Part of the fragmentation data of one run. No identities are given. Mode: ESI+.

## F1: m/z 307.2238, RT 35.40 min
**small peaks (<10%)** 95.086 264.086
**mid-size peaks (10-50%)** 307.224 71.086 57.071
**big peaks (>50%)** 149.023

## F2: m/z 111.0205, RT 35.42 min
**small peaks (<10%)** 111.021 87.005 78.995
**mid-size peaks (10-50%)** 88.005 106.015
**big peaks (>50%)** 97.010

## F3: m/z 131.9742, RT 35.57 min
**small peaks (<10%)** 107.013 118.035 126.925 117.960 108.914 116.972
**mid-size peaks (10-50%)** 98.008 121.966 62.930 86.097 90.904 115.964 106.015 89.002 100.025 122.020
**big peaks (>50%)** 97.010 88.005

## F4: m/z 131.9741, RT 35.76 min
**small peaks (<10%)** 99.004 126.924 79.000 107.013 108.914 117.959 116.972 118.967
**mid-size peaks (10-50%)** 121.966 62.930 86.097 106.015 89.002 90.904 115.964 122.019 100.025 118.035
**big peaks (>50%)** 97.010 98.008 88.005

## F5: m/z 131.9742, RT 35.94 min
**small peaks (<10%)** 116.973 118.035 117.960 107.013 79.000 108.914
**mid-size peaks (10-50%)** 121.967 98.008 62.930 90.904 89.003 106.015 115.964 100.025 126.925
**big peaks (>50%)** 97.010 88.005 86.097

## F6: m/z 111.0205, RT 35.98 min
**small peaks (<10%)** 111.021 78.995
**mid-size peaks (10-50%)** 88.005 106.015
**big peaks (>50%)** 97.010

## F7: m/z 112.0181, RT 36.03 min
**small peaks (<10%)** 97.010
**mid-size peaks (10-50%)** 89.002 107.013 88.953 70.943 106.963
**big peaks (>50%)** 98.008

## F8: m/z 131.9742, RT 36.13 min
**small peaks (<10%)** 107.013 100.025 117.960 126.924 108.914 116.972 79.000 92.013
**mid-size peaks (10-50%)** 121.966 86.097 98.008 90.904 62.930 89.002 106.015 115.964
**big peaks (>50%)** 97.010 88.005

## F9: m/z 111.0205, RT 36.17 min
**small peaks (<10%)** 111.021 87.004 78.995
**mid-size peaks (10-50%)** 106.015
**big peaks (>50%)** 97.010 88.005

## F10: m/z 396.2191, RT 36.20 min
**small peaks (<10%)** 351.678
**mid-size peaks (10-50%)** 335.166 333.151 353.177 373.201
**big peaks (>50%)** 355.193 337.182

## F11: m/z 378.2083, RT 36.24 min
**small peaks (<10%)** 331.137 165.036
**mid-size peaks (10-50%)** 335.166 353.176 333.152
**big peaks (>50%)** 355.192 337.182

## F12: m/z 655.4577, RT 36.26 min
**small peaks (<10%)** 333.150 373.204
**mid-size peaks (10-50%)** 655.460 335.166 353.176
**big peaks (>50%)** 355.192 337.181

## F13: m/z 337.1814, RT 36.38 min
**small peaks (<10%)** 90.948 165.000 108.959 165.036 200.821 155.015 311.797 238.020
**mid-size peaks (10-50%)** 333.152 255.068
**big peaks (>50%)** 337.181 335.167

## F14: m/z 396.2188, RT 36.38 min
**small peaks (<10%)** 373.202 333.151
**mid-size peaks (10-50%)** 335.166 353.177
**big peaks (>50%)** 355.193 337.182

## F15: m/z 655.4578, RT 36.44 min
**small peaks (<10%)** 333.151 373.202
**mid-size peaks (10-50%)** 655.458 335.166 353.176
**big peaks (>50%)** 355.193 337.182

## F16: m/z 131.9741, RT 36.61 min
**small peaks (<10%)** 117.959 60.045 122.019 100.853 103.914
**mid-size peaks (10-50%)** 98.008 89.002 106.015 100.025 115.964 107.013 108.914 126.924 118.035
**big peaks (>50%)** 97.010 86.097 62.930 90.904 121.966 88.005

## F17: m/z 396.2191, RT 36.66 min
**small peaks (<10%)** 387.835 177.082 65.929 108.118 52.969 54.075
**mid-size peaks (10-50%)** 335.167 373.202
**big peaks (>50%)** 355.192 337.181

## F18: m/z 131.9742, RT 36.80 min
**small peaks (<10%)** 118.035 100.025 107.013 117.960 108.914 116.972 79.000 92.012
**mid-size peaks (10-50%)** 98.008 88.005 86.097 90.904 121.966 62.930 106.015 89.002 115.964 126.924
**big peaks (>50%)** 97.010

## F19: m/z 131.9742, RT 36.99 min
**small peaks (<10%)** 107.013 117.960 118.035 92.013 60.045 116.972 78.999
**mid-size peaks (10-50%)** 86.097 121.966 62.930 89.002 106.015 115.964 126.925 100.025 108.914
**big peaks (>50%)** 97.010 90.904 88.005 98.008

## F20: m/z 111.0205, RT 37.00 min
**small peaks (<10%)** 111.021 78.995
**mid-size peaks (10-50%)** 88.005 106.015
**big peaks (>50%)** 97.010

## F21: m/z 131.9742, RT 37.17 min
**small peaks (<10%)** 100.025 117.960 126.924 116.972 92.012
**mid-size peaks (10-50%)** 88.005 121.966 86.097 62.930 89.003 106.015 115.964 90.904 107.013
**big peaks (>50%)** 97.010 98.008

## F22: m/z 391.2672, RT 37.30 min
**small peaks (<10%)** 167.034
**mid-size peaks (10-50%)** 57.071 71.086
**big peaks (>50%)** 149.023

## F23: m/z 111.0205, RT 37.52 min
**small peaks (<10%)** 111.021 78.995 69.071
**mid-size peaks (10-50%)** 88.005 106.015
**big peaks (>50%)** 97.010

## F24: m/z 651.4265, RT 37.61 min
**small peaks (<10%)** 369.172
**mid-size peaks (10-50%)** 651.427 353.176 351.162
**big peaks (>50%)** 371.187

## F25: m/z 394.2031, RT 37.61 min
**small peaks (<10%)** 369.172
**mid-size peaks (10-50%)** 353.177 351.161
**big peaks (>50%)** 371.188

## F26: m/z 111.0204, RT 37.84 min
**small peaks (<10%)** 55.055 78.995
**mid-size peaks (10-50%)** 88.005 69.071 106.015 111.021
**big peaks (>50%)** 97.010

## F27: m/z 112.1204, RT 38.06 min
**small peaks (<10%)** 88.953 106.963 70.943 70.074
**mid-size peaks (10-50%)** 89.002 107.013
**big peaks (>50%)** 98.008

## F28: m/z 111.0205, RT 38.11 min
**small peaks (<10%)** 78.995 55.055
**mid-size peaks (10-50%)** 88.005 106.015 69.071 111.021
**big peaks (>50%)** 97.010

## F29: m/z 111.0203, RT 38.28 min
**small peaks (<10%)** 111.021 69.071 78.995
**mid-size peaks (10-50%)** 88.005 106.015
**big peaks (>50%)** 97.010

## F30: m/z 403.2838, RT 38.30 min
**small peaks (<10%)** 259.154 217.035 273.096 57.071 213.076
**mid-size peaks (10-50%)** 185.081 157.013 139.002
**big peaks (>50%)** 129.018

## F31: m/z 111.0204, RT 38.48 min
**small peaks (<10%)** 69.071 111.021
**mid-size peaks (10-50%)** 106.015
**big peaks (>50%)** 97.010 88.005

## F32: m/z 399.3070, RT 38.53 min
**small peaks (<10%)** 85.102 310.285 321.829 369.702 101.060 59.916 238.984 311.076 69.071
**mid-size peaks (10-50%)** 57.071 71.086
**big peaks (>50%)** 296.294 399.309

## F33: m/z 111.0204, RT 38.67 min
**small peaks (<10%)** 111.021 69.071 78.995
**mid-size peaks (10-50%)** 106.015
**big peaks (>50%)** 97.010 88.005

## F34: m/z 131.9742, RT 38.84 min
**small peaks (<10%)** 107.013 122.019 90.904 116.972 99.004
**mid-size peaks (10-50%)** 86.097 98.008 121.966 62.930 89.002 106.015 115.964 100.025
**big peaks (>50%)** 97.010 88.005

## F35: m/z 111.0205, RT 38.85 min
**small peaks (<10%)** 111.021 78.995
**mid-size peaks (10-50%)** 88.005 106.015
**big peaks (>50%)** 97.010

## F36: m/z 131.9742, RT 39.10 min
**small peaks (<10%)** 60.045 117.959 122.020 107.013 99.004 126.924 92.032
**mid-size peaks (10-50%)** 121.966 86.097 98.008 62.930 88.005 89.002 90.904 106.015 115.964 118.035 100.025
**big peaks (>50%)** 97.010

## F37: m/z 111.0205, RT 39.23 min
**small peaks (<10%)** 111.021
**mid-size peaks (10-50%)** 106.015
**big peaks (>50%)** 97.010 88.005

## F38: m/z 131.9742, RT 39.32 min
**small peaks (<10%)** 107.013 90.904 117.960
**mid-size peaks (10-50%)** 88.005 98.008 122.019 86.097 121.966 100.025 62.930 118.035 89.002 99.004 115.964 106.015
**big peaks (>50%)** 97.010

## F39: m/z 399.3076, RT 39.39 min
**small peaks (<10%)** 92.012 71.086 147.065 57.071 163.089
**mid-size peaks (10-50%)** 296.294
**big peaks (>50%)** 399.308

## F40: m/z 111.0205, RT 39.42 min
**mid-size peaks (10-50%)** 88.005 106.015
**big peaks (>50%)** 97.010

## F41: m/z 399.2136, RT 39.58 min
**small peaks (<10%)** 85.102 310.877 169.075 74.984
**mid-size peaks (10-50%)** 71.086 57.071
**big peaks (>50%)** 399.214 296.295

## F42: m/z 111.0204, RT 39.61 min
**small peaks (<10%)** 111.021
**mid-size peaks (10-50%)** 88.005 106.015
**big peaks (>50%)** 97.010

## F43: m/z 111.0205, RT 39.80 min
**small peaks (<10%)** 69.071
**mid-size peaks (10-50%)** 88.005 106.015
**big peaks (>50%)** 97.010

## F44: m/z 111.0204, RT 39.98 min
**small peaks (<10%)** 111.021 69.071 78.995
**mid-size peaks (10-50%)** 88.005 106.015
**big peaks (>50%)** 97.010

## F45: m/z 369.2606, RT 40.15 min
**small peaks (<10%)** 86.061 130.090 169.826
**big peaks (>50%)** 369.260 324.326

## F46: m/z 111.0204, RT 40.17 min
**small peaks (<10%)** 111.021
**mid-size peaks (10-50%)** 88.005 106.015
**big peaks (>50%)** 97.010

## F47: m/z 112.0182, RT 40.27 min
**small peaks (<10%)** 97.010 88.953
**mid-size peaks (10-50%)** 89.002 107.013
**big peaks (>50%)** 98.008

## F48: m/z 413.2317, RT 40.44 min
**small peaks (<10%)** 204.879 388.141 161.002 74.071
**mid-size peaks (10-50%)** 301.107 242.094 188.982
**big peaks (>50%)** 413.231

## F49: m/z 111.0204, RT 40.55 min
**small peaks (<10%)** 111.021 78.995
**mid-size peaks (10-50%)** 88.005 106.015
**big peaks (>50%)** 97.010

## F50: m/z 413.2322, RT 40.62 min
**small peaks (<10%)** 188.983 397.677 69.071 270.842 257.782 163.090 233.933 130.969
**mid-size peaks (10-50%)** 195.029 289.142 301.107 242.095
**big peaks (>50%)** 413.231 233.081

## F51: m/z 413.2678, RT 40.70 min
**small peaks (<10%)** 301.107 233.103 310.311 407.786 177.019 341.953 343.042 69.898
**mid-size peaks (10-50%)** 289.142 195.029 242.095 69.071
**big peaks (>50%)** 233.080

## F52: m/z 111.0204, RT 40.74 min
**small peaks (<10%)** 111.021
**mid-size peaks (10-50%)** 88.005 106.015
**big peaks (>50%)** 97.010

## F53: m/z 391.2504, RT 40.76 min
**small peaks (<10%)** 167.033 88.970
**mid-size peaks (10-50%)** 71.086 57.071 130.980
**big peaks (>50%)** 149.023 148.990 167.001

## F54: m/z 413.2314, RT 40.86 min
**small peaks (<10%)** 171.005 280.828
**mid-size peaks (10-50%)** 92.013 242.095 301.108
**big peaks (>50%)** 413.230

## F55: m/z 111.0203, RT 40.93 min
**small peaks (<10%)** 111.021 78.995
**mid-size peaks (10-50%)** 88.005 106.015
**big peaks (>50%)** 97.010

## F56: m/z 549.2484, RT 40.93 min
**small peaks (<10%)** 493.259 447.215 476.217 61.027 449.230 461.195 420.228 92.014 448.225 439.292 92.009 372.387 405.205 220.984 55.984 54.989
**mid-size peaks (10-50%)** 521.255 421.238 433.202
**big peaks (>50%)** 549.248

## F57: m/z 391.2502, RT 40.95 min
**small peaks (<10%)** 88.970 167.034
**mid-size peaks (10-50%)** 71.086 57.071 130.980
**big peaks (>50%)** 149.023 148.990 167.001

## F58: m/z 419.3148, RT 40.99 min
**small peaks (<10%)** 145.136 357.044
**mid-size peaks (10-50%)** 85.102
**big peaks (>50%)** 149.023 71.086 57.071

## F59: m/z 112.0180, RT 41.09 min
**small peaks (<10%)** 97.010
**mid-size peaks (10-50%)** 89.002 107.013
**big peaks (>50%)** 98.008

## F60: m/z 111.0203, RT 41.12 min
**mid-size peaks (10-50%)** 88.005 106.015
**big peaks (>50%)** 97.010

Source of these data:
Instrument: Q Exactive
Study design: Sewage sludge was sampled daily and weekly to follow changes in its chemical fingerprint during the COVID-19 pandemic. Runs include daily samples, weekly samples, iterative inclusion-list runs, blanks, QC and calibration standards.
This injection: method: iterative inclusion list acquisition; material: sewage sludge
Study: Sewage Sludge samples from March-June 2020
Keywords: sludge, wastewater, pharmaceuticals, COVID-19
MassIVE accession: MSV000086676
